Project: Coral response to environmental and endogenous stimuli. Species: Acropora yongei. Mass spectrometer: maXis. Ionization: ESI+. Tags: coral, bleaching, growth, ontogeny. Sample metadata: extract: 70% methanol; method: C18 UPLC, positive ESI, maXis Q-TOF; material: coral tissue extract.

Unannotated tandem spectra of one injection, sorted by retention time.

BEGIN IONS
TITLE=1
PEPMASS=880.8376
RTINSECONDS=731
90.9792 17
135.0002 18
200.9546 22
226.9522 100
265.9673 36
270.9817 35
333.9577 17
336.9292 32
338.0141 19
362.9305 27
404.9145 41
430.9033 31
472.9072 48
474.9370 20
540.8833 20
542.9368 18
608.8869 21
707.7661 17
END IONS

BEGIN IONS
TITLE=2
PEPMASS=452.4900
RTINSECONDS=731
139.0360 44
140.0716 16
228.2329 100
270.2872 54
322.1303 45
363.1816 53
363.2878 19
383.3113 32
385.1956 35
386.1844 61
387.1588 44
450.1191 32
450.3851 32
END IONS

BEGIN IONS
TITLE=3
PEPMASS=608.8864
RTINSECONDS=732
135.0035 20
150.1266 8
158.9645 24
200.9515 100
201.9568 16
202.9603 7
217.0876 8
226.9526 25
227.9582 9
240.9133 8
265.9725 13
268.9379 8
270.9784 18
336.9233 27
359.1502 9
519.3663 8
606.4399 8
607.2192 11
END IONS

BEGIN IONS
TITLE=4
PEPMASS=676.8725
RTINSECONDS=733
200.9520 35
226.9538 38
240.9659 14
265.9608 13
270.9765 32
294.9301 13
336.9258 100
344.8542 12
362.9278 14
401.9365 15
404.9151 39
404.9689 13
405.1932 14
406.9538 18
465.2117 12
469.9368 13
472.9120 50
474.9332 21
END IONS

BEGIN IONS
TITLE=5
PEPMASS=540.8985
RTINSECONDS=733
129.9917 14
135.0054 11
158.9656 23
195.1077 14
198.9795 14
200.9535 100
202.9631 14
216.9205 12
226.9527 30
250.1874 16
252.9968 18
270.9765 16
281.2991 11
413.3217 10
463.2650 15
471.3443 9
481.0547 12
490.9039 9
END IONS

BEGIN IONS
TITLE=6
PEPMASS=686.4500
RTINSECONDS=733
135.0049 76
158.9666 99
195.1049 65
200.9523 83
205.1322 60
216.9190 61
226.9552 100
278.8860 62
299.9016 62
333.9507 55
336.9341 99
353.9007 63
366.9234 61
420.8896 61
430.9336 60
484.8291 58
494.0573 55
683.2052 70
END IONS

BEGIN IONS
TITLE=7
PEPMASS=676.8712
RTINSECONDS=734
135.0042 20
158.9657 31
197.9733 18
200.9544 100
226.9529 46
232.0572 19
265.9638 26
268.9487 27
270.9796 34
289.9805 21
336.9308 84
362.9186 18
369.1842 18
404.9116 31
430.9320 23
480.8286 18
606.1810 19
626.4218 21
END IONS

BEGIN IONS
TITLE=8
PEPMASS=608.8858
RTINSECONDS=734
103.0138 10
130.9889 11
135.0052 13
197.9649 9
200.9536 100
201.9550 14
226.9543 25
227.9555 9
240.9940 12
265.9576 10
268.9432 10
270.0000 9
270.9778 16
285.1344 9
328.9043 11
336.9306 11
551.2684 9
578.3342 9
END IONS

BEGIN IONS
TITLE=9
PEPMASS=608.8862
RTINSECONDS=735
135.0052 16
158.9656 25
160.9691 10
197.9648 8
200.9542 100
226.9462 10
265.9663 16
266.9541 9
268.9411 10
270.9792 25
271.9917 13
277.9349 8
336.9276 18
345.2462 12
348.9800 8
352.2966 10
406.9741 11
447.8974 9
END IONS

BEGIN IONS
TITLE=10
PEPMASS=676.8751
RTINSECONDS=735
158.9598 32
172.9817 16
200.9567 24
226.9515 35
265.9603 25
270.9743 24
333.9463 19
336.9290 68
336.9909 16
337.9251 19
338.9666 22
362.9262 18
404.9139 100
411.1360 18
430.9399 16
472.9008 28
608.4954 16
666.8564 16
END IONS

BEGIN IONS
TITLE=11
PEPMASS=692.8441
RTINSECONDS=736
135.0027 16
153.0178 15
158.9627 28
200.9561 16
216.9242 40
218.9184 47
226.9541 100
227.9613 20
294.9358 20
316.1453 17
345.9270 18
362.9218 16
376.8596 16
419.2502 17
421.1962 19
434.9005 20
444.8490 18
625.4951 16
END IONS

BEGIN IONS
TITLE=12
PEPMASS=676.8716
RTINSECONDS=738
158.9685 30
200.9539 50
226.9530 54
265.9611 27
267.9802 21
268.9403 19
270.9789 38
333.9519 17
336.9272 100
338.9309 22
362.9239 38
402.9424 25
404.9170 59
407.9836 16
423.2502 18
472.9095 40
502.1962 17
540.8759 39
END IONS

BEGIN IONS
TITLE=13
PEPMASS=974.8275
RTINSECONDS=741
162.0515 12
200.9551 11
226.9490 44
228.9534 14
270.9771 12
294.9422 15
362.9274 23
430.9124 100
479.2973 11
498.9037 41
499.9074 14
566.8795 31
567.8664 11
634.8800 24
699.8314 12
702.8556 11
771.8196 12
860.6960 12
END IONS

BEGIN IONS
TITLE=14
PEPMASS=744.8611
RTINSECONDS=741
158.9663 29
198.9571 21
200.9539 100
201.9522 25
226.9541 70
265.9632 31
270.9738 37
294.9356 20
336.9285 75
338.9543 23
362.9218 34
401.9309 32
404.9235 29
430.9126 33
446.9047 19
465.1989 20
472.8952 24
624.7832 18
END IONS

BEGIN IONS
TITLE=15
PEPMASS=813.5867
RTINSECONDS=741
135.1046 14
150.1294 100
151.1296 12
158.9688 12
226.9509 28
265.9703 9
270.9804 17
336.9277 20
352.9055 7
362.9234 13
383.1480 8
404.9196 25
446.9373 12
472.9016 12
475.9440 11
540.8859 9
757.2977 9
811.6617 9
END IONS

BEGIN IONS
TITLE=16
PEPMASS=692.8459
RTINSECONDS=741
158.9665 35
200.9567 16
216.9247 34
226.7669 18
226.9543 100
227.9612 16
265.9696 17
270.9838 42
272.1162 16
286.0420 17
294.9490 22
336.9235 20
352.8944 21
398.2766 17
421.9065 17
557.3964 16
570.8724 24
689.5923 17
END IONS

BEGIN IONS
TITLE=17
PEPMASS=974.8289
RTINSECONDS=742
149.0627 17
158.9617 20
226.9545 100
281.9400 18
294.9346 22
362.9303 33
394.1918 17
430.9175 80
498.8976 27
566.8906 50
567.8892 22
634.8694 31
657.9531 16
661.8231 15
702.8728 18
748.7828 16
757.5871 16
885.4329 14
END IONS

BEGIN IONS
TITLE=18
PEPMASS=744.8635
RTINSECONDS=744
158.9647 28
200.9500 100
226.9514 51
227.9517 15
265.9643 22
268.9405 21
270.9790 51
273.1934 17
279.2661 15
294.9415 26
310.9711 15
336.9263 82
350.9260 16
378.9012 19
401.9378 22
472.9010 37
650.8790 23
741.5783 17
END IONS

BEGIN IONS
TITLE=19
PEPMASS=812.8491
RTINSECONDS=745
106.9571 8
120.0810 8
135.0050 8
150.1297 100
151.1328 15
158.9602 10
226.9517 36
226.9736 8
242.9408 8
336.9209 12
404.9178 13
406.9524 15
472.8993 30
537.9247 9
540.8870 19
607.8911 8
608.8805 9
678.8654 8
END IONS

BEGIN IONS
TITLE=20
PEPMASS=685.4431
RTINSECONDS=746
138.9553 32
158.9689 73
200.9582 22
226.9525 100
228.9601 26
278.8927 27
279.9060 29
285.1376 27
349.0917 25
352.9059 40
353.9086 24
362.9232 45
366.9162 32
378.9180 22
420.8641 37
434.8946 29
463.1841 28
478.8448 25
END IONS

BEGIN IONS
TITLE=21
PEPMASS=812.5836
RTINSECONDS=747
150.1297 100
151.1317 11
152.1332 8
158.9653 11
200.9518 21
216.9296 7
226.9535 24
263.1925 7
265.9808 10
270.9767 17
336.9309 27
362.9298 11
401.9496 12
404.9137 17
406.9565 14
469.9234 10
472.8894 17
674.7895 8
END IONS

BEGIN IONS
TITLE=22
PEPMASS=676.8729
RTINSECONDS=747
129.9885 10
135.0035 20
158.9631 11
200.9539 100
202.9634 12
226.9522 52
255.9273 10
260.9502 9
265.9634 19
266.9692 9
268.9404 25
270.9746 31
294.9358 16
336.9256 34
378.9257 10
401.9509 10
416.8781 11
439.2048 12
END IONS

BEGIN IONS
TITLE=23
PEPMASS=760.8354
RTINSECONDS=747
134.0241 17
150.1365 18
200.9525 20
226.9521 100
270.9818 25
282.9843 24
294.9401 19
352.9047 35
357.1996 17
362.9264 44
368.8897 21
406.9140 18
417.8905 17
420.8903 17
442.8828 25
547.8298 18
610.8986 17
715.5079 22
END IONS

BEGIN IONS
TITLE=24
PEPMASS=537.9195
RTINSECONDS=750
129.9905 11
132.9893 12
158.9646 26
193.0839 13
198.9829 11
200.9532 100
209.0875 25
226.9539 29
235.0925 12
236.1739 13
265.9570 11
308.8840 11
336.0308 13
336.9252 10
351.2142 12
408.7908 10
416.8535 13
495.3059 11
END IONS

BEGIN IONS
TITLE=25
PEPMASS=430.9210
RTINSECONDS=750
90.9788 24
107.9703 9
146.9641 7
158.9651 100
160.1901 6
160.9668 8
206.1229 6
207.1356 8
211.0984 7
219.0601 7
226.9547 12
233.0741 10
294.9462 6
298.9655 7
309.2762 6
311.2920 12
429.3186 6
429.3597 8
END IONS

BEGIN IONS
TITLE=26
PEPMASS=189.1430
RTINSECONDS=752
108.0922 13
119.0691 10
134.1000 100
135.0994 12
136.1009 4
145.0892 16
148.1168 12
149.1221 68
149.1601 5
150.1291 16
159.0935 11
160.1142 12
171.0970 16
172.1190 7
173.1037 12
174.1299 16
175.1372 14
END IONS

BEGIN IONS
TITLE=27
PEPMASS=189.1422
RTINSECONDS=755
115.0540 20
129.0717 9
134.0996 100
135.1040 21
143.0820 13
145.0982 10
146.0923 22
148.1138 11
149.1235 46
150.1224 17
157.0773 10
160.1124 11
164.9941 12
172.1040 21
173.1098 12
174.1325 21
175.1459 12
189.1449 12
END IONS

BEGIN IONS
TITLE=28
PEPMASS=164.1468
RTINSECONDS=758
91.0572 6
105.0599 10
117.0604 6
118.0681 7
118.8348 7
119.0732 6
120.0826 24
121.0877 11
134.0974 89
135.1057 100
136.1078 25
146.0943 6
148.1124 17
149.1222 16
149.1608 7
150.1245 8
154.0783 7
164.1447 7
END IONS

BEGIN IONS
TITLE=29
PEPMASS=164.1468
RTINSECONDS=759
94.0786 6
107.0746 8
118.0592 8
119.0741 7
120.0841 34
121.0910 10
122.0607 6
122.0981 12
132.0844 6
133.9827 6
134.0981 80
135.1057 100
136.1098 30
146.1022 7
148.1131 22
149.1213 26
150.1170 5
164.1438 21
END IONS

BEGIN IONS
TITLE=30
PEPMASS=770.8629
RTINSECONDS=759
136.0082 10
158.9663 14
184.0679 10
216.9281 8
226.9537 100
227.9545 13
265.9747 9
294.9435 31
303.9062 9
359.9016 7
362.9268 86
363.9413 8
389.3006 8
430.9140 29
449.1916 10
498.9012 11
568.9205 8
701.3915 9
END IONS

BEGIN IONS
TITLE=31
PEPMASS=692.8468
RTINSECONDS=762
151.0742 14
200.9540 34
216.9224 44
217.0996 14
218.9262 17
226.9511 100
298.9167 15
336.9255 26
352.9009 15
371.8768 15
386.2792 14
393.3077 14
408.8940 15
429.0208 15
434.8922 16
472.8903 18
566.8851 15
657.4028 18
END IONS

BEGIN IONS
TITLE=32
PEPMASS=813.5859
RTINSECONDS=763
135.1074 9
150.1288 100
151.1328 20
152.1297 9
200.9509 25
226.9530 43
247.9669 12
265.9638 12
336.9295 23
337.9417 11
338.9583 10
362.9236 9
404.9166 21
406.9526 13
407.2147 11
472.9039 22
475.9310 9
498.8955 11
END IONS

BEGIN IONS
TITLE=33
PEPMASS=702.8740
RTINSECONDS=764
158.9649 10
176.9752 4
226.9531 100
227.1088 4
227.9562 10
228.9588 4
292.9089 4
294.9389 22
327.9339 4
362.9266 22
381.8444 4
430.9169 5
431.9238 4
498.8969 4
504.9011 4
579.1046 4
608.1714 3
637.3871 4
END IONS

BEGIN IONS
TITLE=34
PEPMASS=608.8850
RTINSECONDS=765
90.9736 11
135.0063 25
198.9544 13
200.9543 100
201.9580 11
202.9888 11
226.9526 30
242.9472 12
265.9748 15
268.9395 22
268.9619 14
270.9807 18
271.9917 12
336.9255 28
346.0269 13
405.9189 12
606.3934 13
606.8519 11
END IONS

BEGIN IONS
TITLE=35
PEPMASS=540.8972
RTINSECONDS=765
129.9863 27
132.9893 10
135.0055 24
158.9643 7
174.9551 8
200.9523 100
218.1388 7
226.9534 13
234.9247 9
265.9636 14
270.9794 15
336.9300 14
338.9556 9
390.3063 8
399.1670 7
500.2789 6
508.7946 8
539.3771 7
END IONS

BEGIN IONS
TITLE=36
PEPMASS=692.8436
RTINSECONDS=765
158.9684 29
184.8336 16
200.9516 40
216.9230 38
218.9196 25
219.0303 15
226.9503 100
265.9632 35
270.9705 24
294.9316 16
336.9272 38
420.8852 16
420.9838 16
445.8570 22
472.9036 31
502.9041 18
518.8951 18
689.1788 26
END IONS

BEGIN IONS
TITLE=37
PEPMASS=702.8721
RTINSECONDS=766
135.0029 9
158.9666 31
226.9534 100
227.9707 4
228.9530 6
294.9384 20
362.9285 22
364.9363 4
385.8766 5
420.8619 4
430.9132 14
431.9070 5
432.9149 5
462.8720 4
558.8785 4
614.8110 4
700.6280 5
701.3630 5
END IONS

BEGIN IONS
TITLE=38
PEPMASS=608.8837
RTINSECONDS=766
107.9662 9
129.9909 9
132.9895 11
135.0059 18
193.0896 10
200.9541 100
226.9521 44
234.9341 9
244.9774 14
265.9596 14
270.9785 27
273.1058 10
336.9333 25
378.9265 17
404.9139 10
466.8281 10
586.8753 10
606.3914 9
END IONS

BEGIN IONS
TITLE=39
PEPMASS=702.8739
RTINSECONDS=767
150.1219 5
158.9642 15
226.9532 100
227.9569 6
268.9382 5
287.9675 5
294.9439 24
362.9283 24
363.9296 4
364.9240 5
386.9678 4
393.2135 5
430.9101 8
466.8278 4
474.8425 4
566.9096 6
573.8536 4
699.4097 5
END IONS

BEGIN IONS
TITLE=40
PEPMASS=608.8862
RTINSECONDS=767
129.9863 8
135.0031 18
158.9657 19
197.9789 7
200.9539 100
201.0654 8
226.9500 16
227.9591 9
265.9618 14
266.9629 7
270.9783 38
275.9843 7
294.9370 7
333.9511 9
336.9226 12
336.9474 9
380.9473 8
505.8364 10
END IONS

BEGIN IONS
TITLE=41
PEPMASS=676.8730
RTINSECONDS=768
129.9873 11
153.1632 11
158.9644 24
200.9543 100
226.9498 65
231.0578 11
240.9724 12
260.0476 10
265.9656 21
270.9803 58
272.0312 12
336.9308 56
430.9072 10
448.9344 13
472.9075 13
476.8723 11
494.9254 11
609.5173 12
END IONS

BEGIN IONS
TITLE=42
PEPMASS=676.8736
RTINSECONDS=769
129.9881 9
172.1160 8
200.9547 100
213.0334 9
226.9521 13
245.0075 10
265.9685 22
268.9353 11
268.9634 9
284.0087 10
301.2051 8
320.9573 9
336.9281 19
362.9288 11
454.3167 10
514.8939 9
647.8586 8
671.9108 9
END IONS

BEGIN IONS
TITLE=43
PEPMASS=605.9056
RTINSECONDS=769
129.9846 6
197.9728 13
200.9533 100
216.9200 7
218.9236 8
226.9532 26
242.9279 8
265.9650 13
266.9652 13
268.9340 7
268.9569 8
311.1467 8
333.9427 13
361.1587 9
434.8849 12
557.4844 7
603.4207 12
604.3965 7
END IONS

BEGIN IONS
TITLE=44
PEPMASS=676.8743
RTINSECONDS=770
129.9859 8
135.0035 21
151.1547 8
158.9681 27
197.9699 8
200.9536 100
226.9508 47
265.9581 11
266.9673 7
270.9783 24
336.9246 28
337.0851 8
339.1600 9
362.9196 7
406.9330 7
446.8902 8
448.8908 10
591.8397 8
END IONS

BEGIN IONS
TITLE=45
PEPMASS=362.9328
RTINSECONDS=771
90.9754 45
90.9945 24
123.0895 21
148.1120 16
158.9671 100
164.1254 21
226.9516 15
227.0428 27
230.0684 28
230.9094 18
232.0486 22
239.0513 18
240.0512 33
242.0534 18
244.8742 19
287.1438 16
291.1166 18
332.2038 23
END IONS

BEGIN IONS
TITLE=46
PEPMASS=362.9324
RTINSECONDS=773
90.9777 27
139.0749 32
158.9669 100
219.0980 12
221.1146 16
226.9541 58
230.0594 49
231.0637 23
232.0601 23
232.0904 13
240.0614 21
242.0578 20
345.1945 29
361.2310 29
END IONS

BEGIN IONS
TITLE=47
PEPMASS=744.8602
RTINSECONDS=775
177.1262 18
200.9548 94
226.9536 29
266.9705 20
268.9675 18
270.9786 66
336.9302 100
338.9337 19
362.9267 35
391.9121 18
400.9145 23
404.9145 36
464.9075 19
477.3435 21
515.8894 24
566.8856 19
582.8721 23
648.8082 21
END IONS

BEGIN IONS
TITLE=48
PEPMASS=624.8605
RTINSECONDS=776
90.9757 18
141.1671 16
158.9674 41
205.0842 17
216.9239 41
226.9538 100
270.9854 16
282.9043 17
282.9846 18
308.8740 20
311.2915 17
325.8942 17
336.9255 34
340.3646 17
342.8917 24
353.9352 21
478.8542 18
621.4116 20
END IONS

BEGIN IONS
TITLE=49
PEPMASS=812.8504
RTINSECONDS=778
135.1023 9
150.1299 100
151.1310 13
158.9649 18
226.9506 32
336.9179 16
375.9449 9
404.9142 11
430.9176 17
470.9250 9
472.9129 13
500.9160 10
537.9100 9
540.8904 19
541.8866 10
566.8859 10
608.8744 14
610.8973 10
END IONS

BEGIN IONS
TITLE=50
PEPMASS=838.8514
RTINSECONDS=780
48.0772 7
158.9659 19
186.1077 7
226.9535 100
294.9381 31
362.9283 62
373.1527 7
378.9067 7
405.0498 7
430.9143 72
431.9122 8
432.9192 6
480.9204 8
498.9002 25
499.9013 13
540.8054 7
566.8973 9
610.8746 7
END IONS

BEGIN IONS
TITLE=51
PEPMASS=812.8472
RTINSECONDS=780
148.1147 12
150.1292 100
151.1327 21
200.9527 14
226.9534 54
338.9561 12
363.9150 14
404.9188 24
406.9337 15
440.9629 13
472.9048 45
474.9475 33
540.8893 35
566.8807 12
608.8843 34
610.9054 18
676.8655 19
678.9270 16
END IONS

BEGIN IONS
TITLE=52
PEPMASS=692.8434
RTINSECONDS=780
150.9400 14
158.9664 29
216.9240 50
226.9524 100
227.9556 24
231.0973 14
243.9412 15
268.9417 14
277.1330 14
336.9275 28
352.9022 21
362.9194 20
422.8894 13
426.2437 14
434.8911 14
443.9434 16
472.9124 19
662.7985 14
END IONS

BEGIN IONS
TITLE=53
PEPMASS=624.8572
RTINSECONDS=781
129.9887 12
135.0046 12
138.0070 12
140.1403 13
149.0219 14
158.9651 22
200.9544 24
201.9583 15
216.9216 45
217.9216 15
226.9534 100
270.9854 18
336.9214 16
353.9223 14
354.8867 13
362.9271 24
423.1800 14
424.1713 14
END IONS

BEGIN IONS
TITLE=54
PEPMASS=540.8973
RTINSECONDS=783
129.9865 18
131.0024 9
135.0049 19
149.0484 9
158.9654 21
174.9293 11
195.1023 9
200.9541 100
263.1181 10
268.9413 8
294.1329 11
294.9424 9
331.8558 10
362.9281 9
469.3118 9
471.2625 10
508.2784 10
539.3093 10
END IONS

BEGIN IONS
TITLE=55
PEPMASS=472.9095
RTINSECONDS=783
129.9906 11
135.0037 54
158.9665 19
174.9557 14
200.0676 29
200.9533 100
212.0910 14
226.9485 9
255.1446 10
258.8934 12
265.1493 12
268.1293 9
271.0309 8
413.2896 11
416.1834 9
428.2259 12
470.3255 8
471.3299 10
END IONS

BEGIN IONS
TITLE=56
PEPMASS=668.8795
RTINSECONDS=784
158.9679 28
161.9783 18
226.9511 100
265.9614 22
279.2273 19
294.9415 25
362.9301 59
363.1748 17
381.2939 17
430.9171 50
431.9200 15
462.8802 17
498.8976 22
566.8878 34
572.8577 21
638.8556 19
665.5811 23
666.5701 18
END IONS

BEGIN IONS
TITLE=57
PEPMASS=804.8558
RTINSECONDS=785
158.9641 30
184.0778 24
226.9538 100
227.9543 19
228.9632 17
242.9319 22
362.9313 23
363.0118 17
392.9374 17
430.9150 35
472.9033 26
530.8638 24
566.8949 19
634.8727 35
635.8962 22
702.8564 17
734.8438 25
770.8553 17
END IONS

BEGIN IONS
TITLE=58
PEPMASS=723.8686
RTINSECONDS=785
200.9505 12
226.9516 100
228.9542 12
244.9741 12
294.9355 17
336.9288 12
362.9267 23
380.9065 11
405.9232 13
440.8665 17
448.9312 17
455.1756 10
540.8878 16
570.8494 11
591.8368 11
608.8761 15
656.1032 12
676.8649 14
END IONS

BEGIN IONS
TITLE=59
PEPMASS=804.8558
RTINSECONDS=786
158.9649 9
184.0719 9
216.9261 7
226.9537 100
242.9274 11
294.9473 14
310.8957 7
335.2004 7
362.9301 29
363.9266 7
394.8775 8
430.9153 19
462.8740 11
472.8966 8
498.9031 17
566.9007 9
634.8835 12
667.5728 7
END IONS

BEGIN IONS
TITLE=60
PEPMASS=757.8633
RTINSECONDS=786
200.9542 28
226.9541 100
227.9555 19
294.9319 29
336.9268 28
362.9262 23
404.9219 21
405.9240 17
420.9011 26
430.9223 40
472.8931 18
482.8587 29
498.8996 17
498.9302 22
540.8879 28
556.8710 19
608.8820 36
676.8651 23
END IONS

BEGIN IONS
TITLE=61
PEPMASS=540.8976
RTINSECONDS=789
90.9753 3
108.9503 4
140.9609 4
158.9635 11
174.9579 4
200.9537 100
201.9534 10
207.1206 4
226.9529 16
242.9363 3
246.9462 3
298.9149 3
312.9082 4
330.8553 6
336.9292 6
378.9109 3
398.8442 3
419.8486 3
END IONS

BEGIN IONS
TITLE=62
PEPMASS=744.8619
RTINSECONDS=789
158.9648 26
174.9343 8
184.0737 6
200.9518 62
226.9512 41
294.9384 6
336.9286 100
337.9309 13
338.9250 6
404.9151 28
472.8988 11
498.9191 6
582.8690 7
582.9026 8
583.8688 7
608.9312 6
634.8762 7
723.8615 7
END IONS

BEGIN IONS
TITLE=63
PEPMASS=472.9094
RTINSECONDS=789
90.9848 8
135.0059 6
158.9677 24
174.9537 11
193.0807 7
200.9013 6
200.9532 100
207.1406 6
223.0627 8
226.9539 18
242.9317 7
261.1328 7
272.2078 9
276.9432 7
280.8784 7
305.8966 6
327.1697 7
471.2357 12
END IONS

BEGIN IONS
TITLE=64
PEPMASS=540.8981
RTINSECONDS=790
106.9488 4
135.0042 8
142.9551 4
146.9829 4
158.9669 13
194.9369 3
200.9533 100
201.9508 3
226.9513 10
242.9381 6
309.9827 4
336.9314 6
367.1671 3
392.8339 4
402.8447 4
416.8546 4
420.8444 4
440.8864 4
END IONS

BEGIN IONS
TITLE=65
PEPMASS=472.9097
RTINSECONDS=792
132.9851 22
158.9708 45
168.9326 22
200.9536 100
202.0613 22
226.8985 20
236.9264 20
280.8850 26
288.9131 23
310.9188 23
324.8340 21
342.7835 24
342.8315 23
348.8715 27
357.8271 20
396.7920 22
398.8720 20
422.8307 23
END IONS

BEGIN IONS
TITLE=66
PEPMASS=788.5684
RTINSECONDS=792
158.9634 31
184.0820 13
226.9539 76
288.9309 15
304.8971 14
306.8929 20
310.9266 29
362.9282 16
444.8439 13
446.9030 14
472.9220 13
536.7017 14
561.0429 15
605.4900 21
606.4837 23
664.8062 12
729.4851 100
730.4841 42
END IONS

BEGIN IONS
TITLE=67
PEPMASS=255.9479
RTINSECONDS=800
98.9423 14
137.9296 14
140.9193 25
151.0400 13
158.9294 100
164.9296 15
169.9484 19
170.9227 16
175.9230 20
176.9419 20
185.9066 13
186.9255 18
192.9124 15
196.9021 15
199.1032 15
208.0471 19
233.9313 14
251.9377 15
END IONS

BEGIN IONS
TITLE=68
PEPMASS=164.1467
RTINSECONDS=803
97.9729 15
97.9884 13
100.9516 13
100.9896 15
104.9944 15
121.0931 13
125.9752 13
133.9640 13
134.9246 13
135.1043 100
138.9856 15
140.9633 14
142.9860 17
143.9491 17
148.0537 12
149.0944 15
152.0197 15
164.1443 77
END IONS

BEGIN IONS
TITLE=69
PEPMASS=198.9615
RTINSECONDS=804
96.9388 21
112.9583 19
113.9638 20
115.9603 29
117.9345 27
120.9549 27
128.9523 100
133.9733 24
134.9433 31
138.9475 29
140.9597 55
146.9630 27
148.9763 21
152.9512 19
158.9707 42
160.9235 21
174.9744 22
176.9824 49
END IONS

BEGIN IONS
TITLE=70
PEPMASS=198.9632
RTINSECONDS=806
103.9388 19
113.9653 19
115.9432 24
116.0032 20
117.9352 27
122.9474 23
128.9505 38
140.9594 62
148.9837 30
155.0703 20
155.9683 19
156.9602 51
157.0816 21
158.9715 100
167.9823 19
174.9730 26
176.9539 19
176.9822 53
END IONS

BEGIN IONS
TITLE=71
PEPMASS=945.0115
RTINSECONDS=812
322.2714 64
591.8795 43
607.7833 57
675.8024 75
715.6934 100
715.7307 37
749.7261 41
750.5601 48
755.1306 29
769.8636 59
850.6481 77
877.5696 30
897.8242 70
943.2576 45
END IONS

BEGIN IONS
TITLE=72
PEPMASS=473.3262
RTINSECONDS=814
171.1387 35
200.0635 99
202.0626 100
207.0671 61
223.0646 50
268.1242 74
271.1225 33
290.9569 34
310.8947 38
334.8351 32
343.2522 37
364.3397 40
372.8676 35
376.8904 34
379.8402 46
405.8546 36
414.8465 42
417.8047 34
END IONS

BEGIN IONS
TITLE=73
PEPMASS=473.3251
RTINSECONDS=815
200.0628 22
202.0636 22
207.0690 26
208.0729 15
223.0646 46
267.1134 27
271.0767 15
271.1333 20
274.9008 15
294.8979 17
332.2184 17
337.1626 19
339.3294 15
343.3739 15
344.8987 18
352.8384 16
416.8128 19
473.3205 100
END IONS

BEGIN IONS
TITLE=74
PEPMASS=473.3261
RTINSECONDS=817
149.0441 90
167.0568 46
167.9204 45
200.0617 72
202.0587 70
207.0754 61
223.0674 100
268.1343 43
269.1319 55
285.1138 44
299.1989 48
312.8945 53
356.8119 43
365.8607 45
374.3486 52
415.8340 43
419.8288 48
430.2748 42
END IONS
